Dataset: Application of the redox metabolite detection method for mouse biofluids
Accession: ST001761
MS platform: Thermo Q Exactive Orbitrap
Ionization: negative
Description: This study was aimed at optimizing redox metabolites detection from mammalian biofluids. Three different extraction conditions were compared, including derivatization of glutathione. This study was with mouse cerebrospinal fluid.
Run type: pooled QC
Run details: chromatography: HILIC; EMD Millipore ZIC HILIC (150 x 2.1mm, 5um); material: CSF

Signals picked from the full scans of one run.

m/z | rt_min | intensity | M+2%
350.976 | 7.76 | 1.1e5 | -
362.043 | 7.76 | 8.8e4 | -
321.986 | 7.76 | 8.7e4 | -
362.995 | 7.76 | 6.9e4 | -
531.944 | 7.76 | 6.4e4 | -
275.014 | 7.76 | 5.4e4 | -
584.979 | 7.76 | 4.7e4 | -
391.034 | 7.76 | 4.6e4 | -
363.039 | 7.76 | 3.8e5 | -
138.986 | 7.76 | 2.6e5 | -
229.987 | 7.76 | 2.1e5 | -
276.988 | 7.76 | 1.3e5 | -
364.992 | 7.76 | 1.1e5 | -
178.816 | 7.76 | 8.6e4 | -
176.818 | 7.76 | 5.1e4 | -
343.968 | 7.76 | 4.3e4 | -
247.995 | 7.79 | 1.4e5 | -
377.036 | 7.79 | 1.2e5 | -
376.051 | 7.79 | 1.1e5 | 29
362.987 | 7.79 | 4.9e4 | -
180.813 | 7.79 | 4.6e4 | -
249.992 | 7.79 | 4.3e4 | -
169.124 | 7.79 | 4.1e4 | -
264.933 | 7.79 | 3.8e4 | -
132.868 | 7.81 | 1.8e5 | -
96.978 | 7.81 | 1.2e5 | -
185.082 | 7.81 | 5.3e4 | -
351.075 | 7.81 | 5.3e4 | -
305.954 | 7.81 | 4.4e4 | -
150.002 | 7.81 | 4.2e4 | -
266.999 | 7.83 | 8.4e4 | -
315.035 | 7.84 | 1.1e5 | -
382.967 | 7.84 | 9.6e4 | -
266.932 | 7.84 | 6.9e4 | -
380.987 | 7.84 | 6.9e4 | -
278.943 | 7.84 | 5.1e4 | -
135.946 | 7.84 | 4.1e4 | -
350.075 | 7.84 | 4.0e4 | -
163.035 | 7.84 | 3.8e4 | -
117.020 | 7.86 | 2.6e5 | -
128.998 | 7.86 | 1.9e5 | -
229.998 | 7.86 | 1.5e5 | -
407.000 | 7.86 | 6.0e4 | -
345.028 | 7.86 | 4.3e4 | -
261.026 | 7.86 | 4.0e4 | -
167.022 | 7.89 | 4.3e5 | -
169.992 | 7.89 | 2.9e5 | -
260.993 | 7.89 | 1.3e5 | -
222.981 | 7.89 | 1.2e5 | -
416.949 | 7.89 | 1.1e5 | -
276.988 | 7.89 | 9.6e4 | -
586.995 | 7.89 | 7.5e4 | -
163.016 | 7.89 | 5.5e4 | -
359.049 | 7.89 | 5.5e4 | -
189.022 | 7.89 | 5.4e4 | -
229.987 | 7.89 | 5.4e4 | -
277.038 | 7.89 | 5.4e4 | -
353.038 | 7.89 | 5.0e4 | -
160.992 | 7.89 | 4.9e4 | -
291.054 | 7.89 | 4.7e4 | -
280.940 | 7.89 | 4.6e4 | -
365.056 | 7.89 | 4.4e4 | -
584.979 | 7.89 | 4.1e4 | -
87.020 | 7.89 | 4.1e4 | -
381.050 | 7.91 | 8.6e4 | -
135.972 | 7.91 | 6.7e5 | -
99.009 | 7.91 | 6.4e5 | -
228.001 | 7.91 | 3.5e5 | -
121.030 | 7.91 | 3.3e5 | -
220.984 | 7.91 | 3.0e5 | -
210.984 | 7.91 | 2.5e5 | -
426.939 | 7.91 | 1.9e5 | 15
369.015 | 7.91 | 1.3e5 | -
331.055 | 7.91 | 1.3e5 | -
249.044 | 7.91 | 1.2e5 | -
317.034 | 7.91 | 7.1e4 | -
362.055 | 7.91 | 7.0e4 | -
105.008 | 7.91 | 5.9e4 | -
144.003 | 7.91 | 5.6e4 | -
216.956 | 7.91 | 5.0e4 | -
111.000 | 7.91 | 4.7e4 | -
246.058 | 7.91 | 4.6e4 | -
248.047 | 7.91 | 4.6e4 | -
362.996 | 7.91 | 4.4e4 | -
152.036 | 7.91 | 4.3e4 | -
258.946 | 7.91 | 4.0e4 | -
109.041 | 7.91 | 3.8e4 | -
349.041 | 7.93 | 4.7e5 | -
245.008 | 7.93 | 3.8e4 | -
98.967 | 7.94 | 6.3e5 | -
75.009 | 7.94 | 4.2e5 | -
201.053 | 7.94 | 3.4e5 | -
94.926 | 7.94 | 1.5e5 | -
215.034 | 7.94 | 8.9e4 | -
373.065 | 7.94 | 7.2e4 | -
214.958 | 7.94 | 5.5e4 | -
418.999 | 7.94 | 5.4e4 | -
395.046 | 7.94 | 5.3e4 | -
578.954 | 7.94 | 4.9e4 | -
262.063 | 7.94 | 4.7e4 | -
193.025 | 7.94 | 4.3e4 | -
336.064 | 7.94 | 4.2e4 | -
316.983 | 7.94 | 3.8e4 | -
337.060 | 7.96 | 1.7e5 | -
535.057 | 7.96 | 4.4e4 | -
341.021 | 7.96 | 2.1e5 | -
263.060 | 7.96 | 1.4e5 | -
155.000 | 7.96 | 1.3e5 | -
133.015 | 7.96 | 9.5e4 | -
211.003 | 7.96 | 7.5e4 | -
128.984 | 7.96 | 7.1e4 | -
152.997 | 7.96 | 6.3e4 | -
507.062 | 7.96 | 5.8e4 | -
238.009 | 7.96 | 5.7e4 | -
216.995 | 7.96 | 5.2e4 | -
224.942 | 7.96 | 4.9e4 | -
127.077 | 7.96 | 4.7e4 | -
365.087 | 7.96 | 3.8e4 | -
321.047 | 7.99 | 5.1e5 | -
111.009 | 7.99 | 4.8e5 | -
160.843 | 7.99 | 4.3e5 | -
163.034 | 7.99 | 2.3e5 | -
104.008 | 7.99 | 1.9e5 | -
343.055 | 7.99 | 8.5e4 | -
136.892 | 7.99 | 8.1e4 | -
379.006 | 7.99 | 7.0e4 | -
479.069 | 7.99 | 5.1e4 | -
74.962 | 7.99 | 5.1e4 | -
220.149 | 7.99 | 4.9e4 | -
93.002 | 7.99 | 4.8e4 | -
113.025 | 7.99 | 4.5e4 | -
329.075 | 7.99 | 4.1e4 | -
316.039 | 7.99 | 3.8e4 | -
351.059 | 8.01 | 6.9e4 | -
306.989 | 8.01 | 5.8e5 | -
199.806 | 8.01 | 4.9e5 | -
162.840 | 8.01 | 4.4e5 | -
115.004 | 8.01 | 4.1e5 | -
101.025 | 8.01 | 3.6e5 | -
299.065 | 8.01 | 1.8e5 | -
426.942 | 8.01 | 1.4e5 | -
164.837 | 8.01 | 1.4e5 | -
182.010 | 8.01 | 1.2e5 | -
279.077 | 8.01 | 9.7e4 | -
323.082 | 8.01 | 7.0e4 | -
310.052 | 8.01 | 6.9e4 | -
329.064 | 8.01 | 6.8e4 | -
193.817 | 8.01 | 6.4e4 | -
244.025 | 8.01 | 6.4e4 | -
202.037 | 8.01 | 6.1e4 | -
252.946 | 8.01 | 4.5e4 | -
229.989 | 8.01 | 4.3e4 | -
350.978 | 8.01 | 4.2e4 | -
229.979 | 8.01 | 4.1e4 | -
281.060 | 8.03 | 4.1e5 | -
257.984 | 8.03 | 4.0e5 | 9
195.812 | 8.04 | 6.2e5 | -
117.020 | 8.04 | 6.1e5 | -
194.987 | 8.04 | 2.2e5 | -
132.869 | 8.04 | 2.1e5 | -
308.070 | 8.04 | 1.7e5 | -
84.009 | 8.04 | 1.0e5 | -
201.803 | 8.04 | 1.0e5 | -
136.864 | 8.04 | 8.8e4 | -
311.001 | 8.04 | 5.2e4 | -
173.083 | 8.04 | 4.9e4 | -
416.952 | 8.04 | 4.8e4 | -
562.961 | 8.04 | 3.7e4 | -
364.996 | 8.04 | 3.7e4 | -
313.026 | 8.06 | 6.4e5 | 7
271.070 | 8.06 | 6.0e5 | -
213.983 | 8.06 | 1.5e5 | -
157.013 | 8.06 | 1.1e5 | -
103.008 | 8.06 | 8.0e4 | -
394.997 | 8.06 | 7.5e4 | -
72.993 | 8.06 | 6.3e4 | -
158.995 | 8.06 | 6.2e4 | -
323.063 | 8.06 | 5.5e4 | -
249.028 | 8.06 | 5.1e4 | -
307.070 | 8.06 | 4.9e4 | -
246.060 | 8.06 | 4.8e4 | -
153.994 | 8.06 | 4.6e4 | -
357.034 | 8.06 | 4.4e4 | -
357.072 | 8.06 | 4.3e4 | -
309.049 | 8.09 | 3.9e5 | -
92.929 | 8.09 | 2.1e5 | -
351.011 | 8.09 | 1.2e5 | -
316.994 | 8.09 | 8.0e4 | -
250.982 | 8.09 | 7.1e4 | -
267.236 | 8.09 | 5.9e4 | -
367.053 | 8.09 | 5.7e4 | -
326.076 | 8.09 | 5.3e4 | -
334.996 | 8.09 | 3.9e4 | -
135.023 | 8.11 | 4.8e5 | -
128.998 | 8.11 | 2.1e5 | -
279.071 | 8.11 | 1.9e5 | -
287.041 | 8.11 | 1.4e5 | -
321.001 | 8.11 | 1.2e5 | -
161.028 | 8.11 | 1.2e5 | -
548.957 | 8.11 | 7.4e4 | -
376.053 | 8.11 | 4.8e4 | -
93.019 | 8.11 | 4.4e4 | -
249.173 | 8.11 | 3.8e4 | -
99.010 | 8.14 | 6.9e5 | -
214.998 | 8.14 | 3.2e5 | -
105.020 | 8.14 | 2.7e5 | -
239.005 | 8.14 | 2.6e5 | -
315.060 | 8.14 | 2.5e5 | -
228.011 | 8.14 | 1.2e5 | -
273.961 | 8.14 | 8.8e4 | -
345.070 | 8.14 | 7.0e4 | -
451.073 | 8.14 | 6.8e4 | -
157.038 | 8.14 | 5.4e4 | -
260.994 | 8.14 | 4.6e4 | -
408.970 | 8.14 | 4.3e4 | -
340.206 | 8.14 | 4.2e4 | -
128.984 | 8.14 | 4.2e4 | -
353.007 | 8.14 | 4.2e4 | -
272.977 | 8.14 | 4.1e4 | -
192.990 | 8.16 | 6.6e5 | -
98.967 | 8.16 | 6.5e5 | -
546.962 | 8.16 | 5.9e5 | -
226.014 | 8.16 | 3.1e5 | -
180.992 | 8.16 | 2.4e5 | -
279.039 | 8.16 | 2.1e5 | -
144.007 | 8.16 | 1.8e5 | -
182.989 | 8.16 | 1.0e5 | -
391.005 | 8.16 | 9.8e4 | -
216.995 | 8.16 | 8.6e4 | -
250.949 | 8.16 | 7.5e4 | -
209.991 | 8.16 | 5.9e4 | -
350.056 | 8.16 | 5.1e4 | -
563.953 | 8.16 | 5.0e4 | -
288.043 | 8.16 | 4.6e4 | -
302.028 | 8.16 | 4.5e4 | -
316.983 | 8.16 | 4.0e4 | -
282.062 | 8.16 | 3.8e4 | -
249.027 | 8.16 | 3.7e4 | -
200.021 | 8.19 | 6.7e4 | -
411.981 | 8.19 | 5.2e4 | -
245.044 | 8.19 | 3.8e4 | -
289.039 | 8.21 | 1.5e5 | -
127.004 | 8.21 | 6.9e4 | -
134.047 | 8.21 | 3.9e4 | -
135.026 | 8.24 | 5.9e5 | -
145.010 | 8.24 | 3.5e5 | -
291.037 | 8.24 | 1.5e5 | -
279.061 | 8.24 | 1.2e5 | -
303.035 | 8.24 | 1.0e5 | 30
202.974 | 8.24 | 6.3e4 | -
169.124 | 8.24 | 5.6e4 | -
371.050 | 8.24 | 4.8e4 | -
149.010 | 8.24 | 4.0e4 | -
115.004 | 8.26 | 6.9e5 | -
88.004 | 8.26 | 2.5e5 | -
337.043 | 8.26 | 2.3e5 | -
309.917 | 8.26 | 1.6e5 | -
247.996 | 8.26 | 1.0e5 | -
133.088 | 8.26 | 8.8e4 | -
155.109 | 8.26 | 5.3e4 | -
318.066 | 8.28 | 4.8e4 | -
115.077 | 8.29 | 4.0e5 | -
426.940 | 8.29 | 3.2e5 | -
161.010 | 8.29 | 3.0e5 | -
363.040 | 8.29 | 2.5e5 | -
138.987 | 8.29 | 2.5e5 | -
260.994 | 8.29 | 2.0e5 | -
416.949 | 8.29 | 2.0e5 | -
88.041 | 8.29 | 1.9e5 | -
306.053 | 8.29 | 1.9e5 | -
323.045 | 8.29 | 1.8e5 | -
352.071 | 8.29 | 1.7e5 | -
334.061 | 8.29 | 1.5e5 | -
353.056 | 8.29 | 1.5e5 | -
229.988 | 8.29 | 1.5e5 | -
586.996 | 8.29 | 1.4e5 | -
276.988 | 8.29 | 1.3e5 | -
381.051 | 8.29 | 1.2e5 | -
350.977 | 8.29 | 1.2e5 | -
332.064 | 8.29 | 1.1e5 | -
249.043 | 8.29 | 9.8e4 | -
362.056 | 8.29 | 8.9e4 | -
160.026 | 8.29 | 7.9e4 | -
391.035 | 8.29 | 7.2e4 | -
362.996 | 8.29 | 7.1e4 | -
275.014 | 8.29 | 6.5e4 | -
364.993 | 8.29 | 5.8e4 | -
390.051 | 8.29 | 4.5e4 | -
333.064 | 8.29 | 4.4e4 | -
152.036 | 8.29 | 4.4e4 | -
302.053 | 8.29 | 4.4e4 | -
408.061 | 8.29 | 4.3e4 | -
187.099 | 8.29 | 4.1e4 | -
317.034 | 8.29 | 4.1e4 | -
156.968 | 8.29 | 4.0e4 | -
269.880 | 8.29 | 3.9e4 | -
226.940 | 8.29 | 3.9e4 | -
303.976 | 8.29 | 3.7e4 | -
145.021 | 8.31 | 5.7e5 | -
76.970 | 8.31 | 2.3e5 | -
135.027 | 8.31 | 2.2e5 | -
191.040 | 8.31 | 8.4e4 | -
226.987 | 8.31 | 5.6e4 | -
325.097 | 8.31 | 4.8e4 | -
404.047 | 8.31 | 3.8e4 | -
181.073 | 8.34 | 2.9e5 | -
319.033 | 8.34 | 7.3e4 | -
185.119 | 8.34 | 5.1e4 | -
358.042 | 8.34 | 4.2e4 | -
151.004 | 8.36 | 1.1e5 | -
170.029 | 8.36 | 4.0e4 | -
166.024 | 8.36 | 3.9e4 | -
175.045 | 8.39 | 1.2e5 | -
371.068 | 8.39 | 5.7e4 | 35
125.901 | 8.39 | 5.0e4 | -
149.010 | 8.39 | 4.0e4 | -
122.968 | 8.39 | 3.9e4 | -
100.986 | 8.41 | 2.2e5 | -
123.903 | 8.41 | 1.4e5 | -
154.015 | 8.41 | 1.4e5 | -
229.988 | 8.41 | 8.7e4 | -
100.041 | 8.41 | 5.4e4 | -
246.027 | 8.41 | 4.3e4 | -
586.995 | 8.43 | 7.2e4 | -
275.015 | 8.43 | 3.9e4 | -
155.001 | 8.44 | 6.9e4 | -
150.003 | 8.44 | 4.1e4 | -
109.041 | 8.44 | 4.0e4 | -
187.062 | 8.44 | 4.0e4 | -
121.030 | 8.46 | 3.7e5 | -
128.036 | 8.46 | 2.8e5 | -
295.887 | 8.46 | 1.9e5 | -
279.234 | 8.46 | 1.8e5 | -
297.884 | 8.46 | 1.4e5 | -
114.020 | 8.46 | 1.3e5 | -
275.042 | 8.46 | 7.1e4 | -
305.053 | 8.46 | 5.3e4 | -
366.070 | 8.46 | 5.3e4 | -
245.008 | 8.46 | 4.2e4 | -
216.016 | 8.46 | 3.8e4 | -
169.015 | 8.49 | 3.1e5 | -
166.055 | 8.49 | 1.3e5 | -
116.960 | 8.49 | 5.6e4 | -
112.013 | 8.49 | 4.6e4 | -
159.067 | 8.49 | 4.2e4 | -
125.901 | 8.49 | 4.0e4 | -
348.059 | 8.51 | 1.2e5 | -
387.021 | 8.51 | 4.4e4 | -
169.993 | 8.54 | 6.3e5 | -
335.045 | 8.54 | 5.2e5 | -
138.987 | 8.54 | 4.5e5 | -
229.988 | 8.54 | 3.1e5 | -
260.994 | 8.54 | 2.4e5 | 11
416.949 | 8.54 | 2.2e5 | -
350.977 | 8.54 | 2.1e5 | -
155.001 | 8.54 | 1.9e5 | -
586.996 | 8.54 | 1.9e5 | -
276.989 | 8.54 | 1.7e5 | -
321.987 | 8.54 | 1.3e5 | -
278.058 | 8.54 | 1.2e5 | -
172.959 | 8.54 | 1.2e5 | -
334.049 | 8.54 | 1.2e5 | -
275.015 | 8.54 | 1.1e5 | -
272.945 | 8.54 | 1.1e5 | -
607.942 | 8.54 | 1.1e5 | 13
270.947 | 8.54 | 1.0e5 | -
303.467 | 8.54 | 9.7e4 | -
106.997 | 8.54 | 9.7e4 | -
332.064 | 8.54 | 9.3e4 | -
364.993 | 8.54 | 8.2e4 | -
302.053 | 8.54 | 7.9e4 | -
98.025 | 8.54 | 7.6e4 | -
277.997 | 8.54 | 7.4e4 | -
380.067 | 8.54 | 6.8e4 | -
304.069 | 8.54 | 6.5e4 | -
398.958 | 8.54 | 6.3e4 | -
137.967 | 8.54 | 6.1e4 | -
381.051 | 8.54 | 6.1e4 | -
261.982 | 8.54 | 5.9e4 | -
330.049 | 8.54 | 5.8e4 | -
363.040 | 8.54 | 5.6e4 | -
90.010 | 8.54 | 5.5e4 | -
154.948 | 8.54 | 5.4e4 | -
584.981 | 8.54 | 5.4e4 | -
531.946 | 8.54 | 5.1e4 | -
275.981 | 8.54 | 5.1e4 | -
137.036 | 8.54 | 5.0e4 | -
277.945 | 8.54 | 5.0e4 | -
146.025 | 8.54 | 4.9e4 | -
224.084 | 8.54 | 4.7e4 | -
273.978 | 8.54 | 4.6e4 | -
303.976 | 8.54 | 4.5e4 | -
141.093 | 8.54 | 4.5e4 | -
362.056 | 8.54 | 4.3e4 | -
183.104 | 8.54 | 4.3e4 | -
343.969 | 8.54 | 3.9e4 | -
608.978 | 8.54 | 3.9e4 | -
93.019 | 8.54 | 3.7e4 | -
306.053 | 8.54 | 3.7e4 | -
194.083 | 8.54 | 3.7e4 | -
